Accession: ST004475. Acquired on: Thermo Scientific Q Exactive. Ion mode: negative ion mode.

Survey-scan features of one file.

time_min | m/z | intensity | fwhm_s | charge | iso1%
3.06 | 233.103 | 1.1e5 | 25 | - | -
3.06 | 168.981 | 8.5e4 | 6 | - | -
3.06 | 228.088 | 7.9e4 | 4 | - | -
3.06 | 142.998 | 6.7e4 | 4 | - | -
3.06 | 250.068 | 6.5e4 | 8 | - | -
3.06 | 207.956 | 6.3e4 | 8 | - | -
3.06 | 273.098 | 6.0e4 | 8 | - | -
3.06 | 209.012 | 5.9e4 | 5 | - | -
3.06 | 166.018 | 5.5e4 | 7 | - | -
3.06 | 371.020 | 3.4e4 | 5 | - | -
3.07 | 254.034 | 2.2e5 | 7 | - | -
3.07 | 202.072 | 2.2e5 | 8 | - | -
3.07 | 137.987 | 6.1e4 | 6 | - | -
3.07 | 210.008 | 5.8e4 | 8 | - | -
3.07 | 125.061 | 5.0e4 | 77 | - | -
3.07 | 259.130 | 5.0e4 | 10 | - | -
3.07 | 350.083 | 4.3e4 | 7 | - | -
3.07 | 167.002 | 3.7e4 | 5 | - | -
3.07 | 111.947 | 3.7e4 | 13 | - | -
3.08 | 147.030 | 1.3e5 | 24 | - | -
3.08 | 150.023 | 1.2e5 | 9 | - | -
3.08 | 80.965 | 7.6e4 | 8 | - | -
3.08 | 133.014 | 4.3e4 | 30 | - | -
3.08 | 268.050 | 3.9e4 | 7 | - | -
3.09 | 86.025 | 1.3e5 | 10 | - | -
3.09 | 152.035 | 5.4e4 | 61 | - | -
3.10 | 246.046 | 8.4e4 | 9 | - | -
3.10 | 259.057 | 4.3e4 | 10 | - | -
3.10 | 182.972 | 3.7e4 | 6 | - | -
3.11 | 173.045 | 3.1e5 | 15 | - | -
3.11 | 322.069 | 3.5e4 | 6 | - | -
3.11 | 209.030 | 3.5e4 | 5 | - | -
3.11 | 137.892 | 3.2e4 | 3 | - | -
3.12 | 136.892 | 2.3e5 | 10 | - | -
3.12 | 114.936 | 2.0e5 | 19 | - | -
3.12 | 99.045 | 1.9e5 | 18 | - | -
3.12 | 135.895 | 8.0e4 | 9 | - | -
3.12 | 132.900 | 4.2e4 | 8 | - | -
3.12 | 294.179 | 3.3e4 | 60 | - | -
3.13 | 136.040 | 7.8e4 | 62 | - | -
